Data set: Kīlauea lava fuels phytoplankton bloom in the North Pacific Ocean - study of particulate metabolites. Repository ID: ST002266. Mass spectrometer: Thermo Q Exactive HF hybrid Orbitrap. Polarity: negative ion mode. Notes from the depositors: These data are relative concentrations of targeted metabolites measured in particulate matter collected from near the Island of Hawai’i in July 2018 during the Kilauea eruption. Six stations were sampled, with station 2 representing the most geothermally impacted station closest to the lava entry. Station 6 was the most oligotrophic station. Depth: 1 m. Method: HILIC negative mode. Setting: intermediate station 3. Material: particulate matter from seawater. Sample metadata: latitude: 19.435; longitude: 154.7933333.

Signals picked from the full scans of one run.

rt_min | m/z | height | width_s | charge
10.93 | 150.8597 | 3.7e5 | 11 | -
10.93 | 203.0558 | 3.1e5 | 7 | 1
10.93 | 838.0073 | 2.1e5 | 12 | 1
10.93 | 270.8982 | 2.1e5 | 5 | -
10.93 | 268.9019 | 1.8e5 | 6 | -
10.93 | 329.4832 | 1.8e5 | 11 | -
10.93 | 301.9830 | 1.6e5 | 11 | -
10.93 | 499.6569 | 1.6e5 | 10 | -
10.93 | 695.9996 | 1.6e5 | 10 | -
10.93 | 328.4847 | 1.6e5 | 11 | -
10.93 | 837.3416 | 1.5e5 | 12 | 1
10.93 | 838.6729 | 1.5e5 | 11 | -
10.93 | 462.9902 | 1.5e5 | 11 | -
10.93 | 498.9916 | 1.4e5 | 11 | -
10.93 | 696.6655 | 1.4e5 | 10 | -
10.93 | 836.6753 | 1.3e5 | 11 | -
10.93 | 694.0022 | 1.3e5 | 11 | -
10.93 | 694.6687 | 1.2e5 | 11 | -
10.93 | 356.9835 | 1.2e5 | 11 | -
10.93 | 294.8880 | 1.1e5 | 6 | -
10.93 | 517.9905 | 9.8e4 | 11 | -
10.93 | 496.9943 | 9.5e4 | 4 | -
10.93 | 312.8986 | 9.5e4 | 4 | -
10.93 | 250.9765 | 9.4e4 | 11 | -
10.93 | 659.3324 | 8.5e4 | 5 | -
10.93 | 730.0034 | 8.4e4 | 8 | 1
10.93 | 697.3313 | 8.4e4 | 11 | -
10.93 | 785.0039 | 8.4e4 | 5 | -
10.93 | 500.9880 | 8.2e4 | 9 | -
10.93 | 199.9699 | 8.1e4 | 11 | -
10.93 | 160.0608 | 7.3e4 | 6 | -
10.93 | 801.3407 | 7.3e4 | 11 | -
10.93 | 460.9932 | 7.2e4 | 11 | -
10.93 | 516.6595 | 6.9e4 | 4 | 3
10.93 | 551.3286 | 6.4e4 | 4 | -
10.93 | 427.6540 | 6.4e4 | 8 | -
10.93 | 152.8558 | 6.3e4 | 12 | -
10.93 | 765.3387 | 6.0e4 | 5 | -
10.93 | 489.4916 | 5.9e4 | 12 | -
10.93 | 553.3262 | 5.9e4 | 10 | -
10.93 | 802.6723 | 5.8e4 | 11 | -
10.93 | 372.8656 | 5.7e4 | 9 | -
10.93 | 623.9964 | 5.7e4 | 14 | -
10.93 | 660.6642 | 5.5e4 | 12 | -
10.93 | 677.0010 | 5.4e4 | 10 | -
10.93 | 490.4903 | 5.3e4 | 11 | -
10.93 | 784.3383 | 5.3e4 | 11 | -
10.93 | 677.6661 | 5.2e4 | 11 | -
10.93 | 491.4886 | 5.2e4 | 11 | -
10.93 | 428.3204 | 4.5e4 | 11 | -
10.93 | 606.3288 | 4.3e4 | 11 | -
10.93 | 785.6677 | 4.2e4 | 10 | -
10.93 | 729.5053 | 4.2e4 | 4 | -
10.93 | 445.9882 | 4.1e4 | 10 | -
10.93 | 496.3288 | 3.9e4 | 10 | -
10.93 | 445.3214 | 3.9e4 | 5 | -
10.93 | 768.0028 | 3.7e4 | 6 | -
10.93 | 821.0045 | 3.7e4 | 6 | -
10.93 | 444.6567 | 3.6e4 | 13 | -
10.93 | 543.4942 | 3.6e4 | 5 | -
10.93 | 821.6723 | 3.5e4 | 10 | -
10.93 | 428.9861 | 3.4e4 | 13 | -
10.93 | 481.3242 | 3.4e4 | 9 | -
10.93 | 465.9855 | 3.0e4 | 11 | -
10.93 | 639.6673 | 2.9e4 | 11 | -
10.93 | 385.4822 | 2.9e4 | 9 | -
10.93 | 804.6694 | 2.9e4 | 8 | -
10.93 | 479.9921 | 2.9e4 | 8 | -
10.93 | 155.9461 | 2.8e4 | 6 | -
10.93 | 678.9980 | 2.8e4 | 12 | -
10.93 | 438.4856 | 2.7e4 | 13 | -
10.93 | 446.6544 | 2.6e4 | 12 | -
10.93 | 462.3238 | 2.1e4 | 7 | -
10.93 | 544.4927 | 2.1e4 | 11 | -
10.93 | 171.0292 | 2.1e4 | 6 | -
10.93 | 768.6695 | 2.1e4 | 9 | -
10.93 | 333.4772 | 2.0e4 | 6 | -
10.93 | 594.5001 | 1.9e4 | 17 | -
10.94 | 174.9530 | 2.2e5 | 5 | -
10.94 | 235.9200 | 1.1e5 | 4 | -
10.94 | 290.9053 | 7.8e4 | 8 | -
10.94 | 411.9836 | 5.3e4 | 10 | -
10.94 | 596.4974 | 5.3e4 | 12 | -
10.94 | 641.6651 | 4.9e4 | 12 | -
10.94 | 381.4879 | 4.3e4 | 12 | -
10.94 | 570.9926 | 4.0e4 | 14 | -
10.94 | 782.3413 | 4.0e4 | 12 | -
10.94 | 766.6706 | 3.9e4 | 12 | -
10.94 | 437.4873 | 3.8e4 | 11 | -
10.94 | 764.6742 | 3.8e4 | 5 | -
10.94 | 841.3354 | 3.4e4 | 11 | -
10.94 | 604.9983 | 3.4e4 | 11 | -
10.94 | 554.6572 | 3.4e4 | 10 | -
10.94 | 200.9502 | 3.1e4 | 5 | -
10.94 | 429.6513 | 2.6e4 | 9 | -
10.94 | 519.9874 | 2.5e4 | 10 | -
10.94 | 639.0002 | 2.1e4 | 9 | -
10.96 | 99.9247 | 1.3e5 | 7 | -
10.96 | 84.9895 | 2.3e4 | 33 | -
10.98 | 163.0427 | 2.8e5 | 7 | -
10.98 | 117.0183 | 1.6e5 | 44 | -
10.98 | 225.1244 | 4.5e4 | 5 | -
10.98 | 191.0193 | 4.0e4 | 4 | -
10.98 | 188.0673 | 3.4e4 | 5 | -
10.98 | 239.1040 | 2.7e4 | 4 | -
10.99 | 301.1410 | 3.5e5 | 6 | 1
10.99 | 198.9540 | 2.9e5 | 5 | -
10.99 | 260.7614 | 2.2e5 | 10 | -
10.99 | 88.0393 | 2.0e5 | 11 | -
10.99 | 149.0712 | 1.7e5 | 7 | -
10.99 | 314.7263 | 1.7e5 | 4 | -
10.99 | 204.8251 | 1.5e5 | 7 | -
10.99 | 190.8164 | 1.4e5 | 4 | -
10.99 | 316.7231 | 1.2e5 | 7 | -
10.99 | 165.0398 | 1.2e5 | 8 | -
10.99 | 202.8281 | 1.0e5 | 7 | -
10.99 | 192.8127 | 7.8e4 | 10 | -
10.99 | 264.7813 | 7.1e4 | 3 | -
10.99 | 251.0775 | 6.9e4 | 7 | -
10.99 | 130.0612 | 6.4e4 | 8 | -
10.99 | 262.7582 | 6.1e4 | 8 | -
10.99 | 197.9577 | 6.1e4 | 4 | -
10.99 | 366.6680 | 5.5e4 | 7 | -
10.99 | 78.9579 | 5.3e4 | 7 | -
10.99 | 260.7874 | 4.6e4 | 3 | -
10.99 | 199.9538 | 4.1e4 | 4 | -
11.01 | 154.9466 | 3.2e5 | 13 | -
11.01 | 233.9243 | 2.4e5 | 6 | -
11.01 | 336.8993 | 2.3e5 | 3 | 1
11.01 | 224.8120 | 2.2e5 | 3 | -
11.01 | 217.0297 | 2.1e5 | 5 | -
11.01 | 364.8899 | 2.0e5 | 4 | -
11.01 | 276.9321 | 1.6e5 | 3 | -
11.01 | 60.9819 | 1.5e5 | 6 | -
11.01 | 257.9255 | 1.3e5 | 3 | -
11.01 | 114.9193 | 1.2e5 | 4 | -
11.01 | 259.9212 | 1.1e5 | 4 | -
11.01 | 311.9128 | 1.0e5 | 3 | -
11.01 | 366.8867 | 9.1e4 | 4 | -
11.01 | 262.7844 | 7.6e4 | 4 | -
11.01 | 154.8978 | 7.2e4 | 3 | -
11.01 | 168.9160 | 5.2e4 | 7 | -
11.01 | 137.8910 | 5.1e4 | 9 | -
11.01 | 138.9200 | 4.9e4 | 6 | -
11.01 | 129.2684 | 3.1e4 | 9 | -
11.02 | 159.8445 | 3.0e5 | 5 | -
11.02 | 168.8316 | 2.9e5 | 3 | -
11.02 | 138.8745 | 2.1e5 | 14 | -
11.02 | 174.0766 | 1.8e5 | 9 | -
11.02 | 114.9350 | 1.6e5 | 7 | -
11.02 | 235.0823 | 1.4e5 | 7 | -
11.02 | 180.8590 | 1.3e5 | 5 | -
11.02 | 138.8592 | 1.2e5 | 13 | -
11.02 | 347.8789 | 8.3e4 | 8 | -
11.02 | 257.9393 | 7.6e4 | 16 | -
11.02 | 140.8716 | 7.1e4 | 11 | -
11.02 | 170.9131 | 4.0e4 | 6 | -
11.04 | 61.1144 | 1.8e5 | 4 | -
11.04 | 135.8939 | 1.8e5 | 10 | -
11.04 | 84.0079 | 1.1e5 | 31 | -
11.04 | 200.8713 | 9.3e4 | 15 | -
11.04 | 88.0029 | 9.1e4 | 51 | -
11.04 | 61.0265 | 7.7e4 | 6 | -
11.04 | 258.8627 | 4.0e4 | 7 | -
11.05 | 116.9275 | 2.6e5 | 4 | -
11.05 | 110.9335 | 2.1e5 | 16 | -
11.05 | 166.9273 | 2.1e5 | 16 | -
11.05 | 140.9184 | 1.6e5 | 26 | -
11.05 | 176.8168 | 1.6e5 | 19 | -
11.05 | 184.0069 | 1.2e5 | 120 | -
11.05 | 89.0233 | 9.9e4 | 20 | -
11.05 | 184.8936 | 9.9e4 | 9 | -
11.05 | 168.9246 | 8.9e4 | 24 | -
11.05 | 182.8245 | 7.6e4 | 6 | -
11.05 | 810.1270 | 6.6e4 | 20 | -
11.05 | 131.0341 | 4.7e4 | 20 | -
11.05 | 98.0237 | 4.4e4 | 6 | -
11.05 | 224.8869 | 4.0e4 | 14 | -
11.05 | 150.9497 | 3.9e4 | 12 | -
11.05 | 222.7909 | 3.5e4 | 4 | -
11.07 | 178.8147 | 2.8e5 | 20 | -
11.07 | 60.8696 | 2.2e5 | 6 | -
11.07 | 92.9588 | 2.0e5 | 31 | -
11.07 | 170.8327 | 1.6e5 | 22 | -
11.07 | 61.0029 | 1.4e5 | 7 | -
11.07 | 91.0581 | 1.4e5 | 8 | -
11.07 | 180.8125 | 1.4e5 | 13 | -
11.07 | 168.8355 | 1.1e5 | 8 | -
11.07 | 172.8298 | 1.0e5 | 8 | -
11.07 | 222.9299 | 9.5e4 | 16 | -
11.07 | 94.9560 | 9.2e4 | 25 | -
11.07 | 60.9666 | 9.0e4 | 6 | -
11.07 | 132.9834 | 7.7e4 | 23 | -
11.07 | 240.8961 | 6.8e4 | 9 | -
11.07 | 120.9539 | 5.1e4 | 15 | -
11.08 | 60.9831 | 3.4e5 | 7 | -
11.08 | 61.0170 | 1.6e5 | 7 | -
11.08 | 61.0095 | 6.4e4 | 9 | -
11.08 | 184.9020 | 5.6e4 | 12 | -
11.08 | 206.9203 | 5.3e4 | 6 | -
11.08 | 97.9720 | 4.8e4 | 27 | -
11.08 | 159.0656 | 4.8e4 | 9 | -
11.08 | 242.8936 | 3.7e4 | 10 | -
11.08 | 121.0434 | 3.5e4 | 14 | -
11.08 | 116.8989 | 3.3e4 | 7 | -
11.10 | 142.9164 | 1.6e5 | 22 | -
11.10 | 95.9750 | 8.8e4 | 8 | -
11.10 | 151.0394 | 2.9e4 | 6 | -
11.12 | 211.7863 | 4.4e4 | 15 | -
11.12 | 211.0167 | 3.8e4 | 8 | -
11.13 | 82.9530 | 1.4e5 | 45 | -
11.13 | 247.0593 | 1.3e5 | 7 | -
11.13 | 211.0822 | 8.1e4 | 8 | -
11.15 | 60.9832 | 3.7e5 | 8 | -
11.15 | 60.8696 | 2.8e5 | 37 | -
11.15 | 154.0615 | 1.4e5 | 11 | -
11.15 | 102.9877 | 6.3e4 | 19 | -
11.15 | 166.0501 | 5.3e4 | 17 | -
11.15 | 168.9035 | 4.8e4 | 13 | -
11.15 | 117.9278 | 3.5e4 | 12 | -
11.16 | 61.1145 | 2.7e5 | 6 | -
11.16 | 242.0800 | 2.6e5 | 9 | -
11.16 | 114.9352 | 2.1e5 | 8 | -
11.16 | 292.0727 | 1.9e5 | 9 | -
11.16 | 199.0375 | 1.3e5 | 8 | -
11.16 | 171.0058 | 1.2e5 | 11 | -
11.16 | 213.7836 | 9.2e4 | 33 | -
11.16 | 318.0965 | 8.1e4 | 9 | -
11.16 | 256.0959 | 6.6e4 | 8 | -
11.16 | 195.0508 | 6.1e4 | 8 | -
11.16 | 84.9500 | 5.4e4 | 14 | -
11.16 | 137.0347 | 2.8e4 | 10 | -
11.18 | 78.9579 | 5.1e4 | 5 | -
11.18 | 215.7812 | 4.8e4 | 18 | -
11.20 | 221.0665 | 1.3e5 | 8 | -
11.20 | 114.9007 | 1.1e5 | 22 | -
11.20 | 60.9791 | 6.9e4 | 9 | -
11.20 | 133.0173 | 6.9e4 | 38 | -
11.20 | 257.8195 | 6.6e4 | 21 | -
11.20 | 185.0450 | 6.5e4 | 21 | -
11.20 | 61.0359 | 6.4e4 | 13 | -
11.20 | 183.9625 | 5.8e4 | 5 | -
11.20 | 294.0698 | 5.7e4 | 8 | -
11.21 | 179.0556 | 7.0e4 | 13 | -
11.21 | 197.0217 | 6.6e4 | 9 | -
11.21 | 167.0570 | 5.3e4 | 15 | -
11.21 | 128.0342 | 4.4e4 | 9 | -
11.21 | 199.1700 | 4.4e4 | 15 | -
11.24 | 166.8346 | 4.2e4 | 13 | -
11.26 | 175.0608 | 8.3e4 | 18 | -
11.26 | 76.9902 | 7.9e4 | 26 | -
11.26 | 210.9377 | 5.5e4 | 11 | -
11.28 | 114.9352 | 2.8e5 | 8 | -
11.28 | 78.9657 | 6.5e4 | 11 | -
11.28 | 60.9746 | 6.5e4 | 15 | -
11.28 | 112.9982 | 6.3e4 | 109 | -
11.28 | 239.1131 | 4.8e4 | 20 | -
11.29 | 61.1145 | 3.0e5 | 10 | -
11.29 | 155.9104 | 5.6e4 | 11 | -
11.31 | 60.9672 | 1.3e5 | 8 | -
11.31 | 74.9607 | 6.6e4 | 20 | -
11.31 | 156.9957 | 5.5e4 | 10 | -
11.32 | 61.0267 | 1.2e5 | 26 | -
11.32 | 61.0359 | 1.1e5 | 25 | -
11.32 | 227.7893 | 7.3e4 | 6 | -
11.34 | 346.0566 | 8.0e4 | 7 | -
11.34 | 168.9480 | 6.3e4 | 12 | -
11.36 | 161.0449 | 7.9e4 | 36 | -
11.38 | 60.9565 | 1.5e5 | 8 | -
11.38 | 211.0376 | 1.2e5 | 9 | -
11.38 | 215.9412 | 4.6e4 | 8 | -
11.39 | 61.0271 | 1.2e5 | 24 | -
11.39 | 259.0415 | 1.1e5 | 10 | -
11.39 | 212.9282 | 9.9e4 | 45 | -
11.39 | 72.9919 | 6.2e4 | 34 | -
11.39 | 211.7862 | 6.0e4 | 9 | -
11.39 | 292.8919 | 5.9e4 | 27 | -
11.39 | 228.9156 | 4.1e4 | 14 | -
11.41 | 107.0352 | 2.1e5 | 6 | -
11.41 | 109.0397 | 1.9e5 | 6 | -
11.41 | 214.0803 | 1.9e5 | 28 | -
11.41 | 173.8282 | 1.1e5 | 15 | -
11.41 | 330.9196 | 7.9e4 | 30 | -
11.41 | 259.0134 | 6.4e4 | 8 | -
11.41 | 111.0189 | 6.3e4 | 31 | -
11.41 | 183.9626 | 5.5e4 | 12 | -
11.41 | 68.9946 | 4.5e4 | 12 | -
11.41 | 169.1228 | 4.3e4 | 7 | -
11.42 | 237.1246 | 2.4e5 | 71 | -
11.42 | 332.8599 | 1.9e5 | 24 | -
11.42 | 181.9655 | 1.3e5 | 18 | -
11.42 | 271.0044 | 9.4e4 | 7 | -
11.42 | 234.9217 | 8.8e4 | 40 | -
11.42 | 131.0349 | 8.7e4 | 7 | -
11.42 | 186.9145 | 6.6e4 | 25 | -
11.42 | 255.8820 | 6.0e4 | 23 | -
11.42 | 117.0911 | 4.9e4 | 6 | -
11.42 | 169.0976 | 4.4e4 | 6 | -
11.44 | 79.9562 | 2.5e5 | 14 | -
11.44 | 253.8838 | 7.2e4 | 24 | -
11.44 | 60.9798 | 6.7e4 | 5 | -
11.44 | 78.9657 | 6.3e4 | 12 | -
11.44 | 125.0057 | 5.8e4 | 8 | -
11.46 | 61.0031 | 1.6e5 | 6 | -
11.46 | 404.5598 | 1.0e5 | 25 | -
11.47 | 209.9339 | 3.0e5 | 46 | -
11.47 | 171.8309 | 2.9e5 | 58 | -
11.47 | 115.0754 | 2.1e5 | 30 | -
11.47 | 330.8620 | 2.0e5 | 21 | -
11.47 | 270.8986 | 6.8e4 | 9 | -
11.47 | 143.0705 | 6.7e4 | 18 | -
11.49 | 87.0076 | 9.7e4 | 146 | -
11.49 | 256.8910 | 8.1e4 | 31 | -
11.49 | 138.0317 | 7.1e4 | 7 | -
11.49 | 366.8870 | 7.0e4 | 32 | -
11.50 | 60.9475 | 1.1e5 | 51 | -
11.50 | 272.8837 | 5.3e4 | 16 | -
11.52 | 288.9094 | 4.0e5 | 33 | -
11.52 | 61.1145 | 2.6e5 | 7 | -
11.52 | 114.9352 | 2.6e5 | 20 | -
11.52 | 85.0284 | 1.3e5 | 14 | -
11.52 | 117.9277 | 5.9e4 | 17 | -
11.52 | 145.0134 | 5.5e4 | 4 | -
11.54 | 129.0183 | 3.6e5 | 11 | -
11.54 | 60.8708 | 2.4e5 | 7 | -
11.54 | 189.0765 | 9.2e4 | 11 | -
11.54 | 193.0174 | 8.4e4 | 8 | -
11.54 | 77.9685 | 7.0e4 | 68 | -
11.54 | 63.9996 | 6.3e4 | 9 | -
11.54 | 222.9699 | 5.6e4 | 6 | -
11.55 | 96.9764 | 1.7e5 | 59 | -
11.55 | 211.9311 | 1.2e5 | 37 | -
11.55 | 289.9092 | 8.0e4 | 31 | -
11.55 | 195.9055 | 6.4e4 | 31 | -
11.55 | 157.0501 | 5.8e4 | 27 | -
11.55 | 222.7911 | 4.7e4 | 6 | -
11.57 | 478.1646 | 1.9e5 | 9 | -
11.57 | 171.1384 | 8.5e4 | 83 | -
11.57 | 227.2014 | 4.8e4 | 11 | -
11.58 | 228.0701 | 6.9e4 | 39 | -
11.60 | 61.0011 | 2.8e5 | 6 | -
11.60 | 321.0498 | 2.8e5 | 10 | -
11.60 | 364.8899 | 1.1e5 | 34 | -
11.60 | 206.1631 | 5.3e4 | 7 | -
11.61 | 98.0236 | 6.8e4 | 32 | -
11.61 | 255.8817 | 4.7e4 | 19 | -
11.63 | 127.0503 | 1.3e5 | 11 | -
11.63 | 159.0656 | 1.1e5 | 9 | -
11.63 | 268.9019 | 1.1e5 | 42 | -
11.63 | 201.0191 | 9.1e4 | 12 | -
11.63 | 128.0343 | 8.1e4 | 11 | -
11.63 | 218.9853 | 8.1e4 | 7 | -
11.63 | 411.0951 | 5.7e4 | 7 | -
11.64 | 341.1094 | 2.2e5 | 9 | -
11.64 | 287.9120 | 1.5e5 | 31 | -
11.64 | 499.2196 | 1.5e5 | 6 | -
11.64 | 152.0346 | 7.4e4 | 19 | -
11.64 | 166.0286 | 7.0e4 | 10 | -
11.64 | 203.0205 | 6.9e4 | 6 | -
11.66 | 391.0979 | 1.6e5 | 11 | -
11.66 | 195.0507 | 1.1e5 | 11 | -
11.66 | 187.0607 | 9.8e4 | 19 | -
11.66 | 621.2290 | 8.4e4 | 7 | -
11.67 | 399.1552 | 2.0e5 | 13 | -
11.67 | 432.0727 | 1.8e5 | 11 | -
11.67 | 434.0708 | 1.6e5 | 10 | -
11.67 | 241.0119 | 1.5e5 | 7 | -
11.67 | 280.1041 | 1.4e5 | 8 | -
11.67 | 387.1200 | 1.0e5 | 6 | -
11.67 | 375.1191 | 8.3e4 | 14 | -
11.67 | 393.1279 | 7.9e4 | 7 | -
11.67 | 375.1319 | 6.8e4 | 11 | -
11.67 | 423.0337 | 6.1e4 | 7 | -
11.67 | 325.0316 | 5.9e4 | 7 | -
11.69 | 239.1403 | 1.1e5 | 22 | -
11.69 | 355.1541 | 9.3e4 | 9 | -
11.69 | 262.1027 | 8.7e4 | 22 | -
11.69 | 155.9462 | 5.5e4 | 21 | -
11.69 | 174.9539 | 4.7e4 | 7 | -
11.71 | 95.9791 | 2.8e5 | 64 | -
11.71 | 416.1455 | 1.4e5 | 12 | -
11.72 | 109.0397 | 8.6e4 | 13 | -
11.74 | 269.1148 | 1.4e5 | 8 | -
11.74 | 369.0622 | 8.6e4 | 7 | -
11.74 | 248.0540 | 5.2e4 | 19 | -
11.75 | 214.0805 | 1.9e5 | 32 | -
11.75 | 225.1244 | 9.1e4 | 9 | -
11.75 | 211.1087 | 8.6e4 | 7 | -
11.75 | 336.8992 | 6.5e4 | 8 | -
11.77 | 114.9352 | 2.6e5 | 6 | -
11.77 | 243.1352 | 9.7e4 | 8 | -
11.77 | 310.9027 | 7.8e4 | 35 | -
11.77 | 195.9055 | 5.7e4 | 15 | -
11.77 | 223.7978 | 4.6e4 | 10 | -
11.77 | 120.9539 | 3.7e4 | 7 | -
11.78 | 131.0453 | 2.2e5 | 8 | -
11.78 | 96.9838 | 5.6e4 | 22 | -
11.80 | 111.0077 | 8.4e4 | 8 | -
11.80 | 169.0137 | 7.4e4 | 8 | -
11.81 | 61.0169 | 2.5e5 | 12 | -
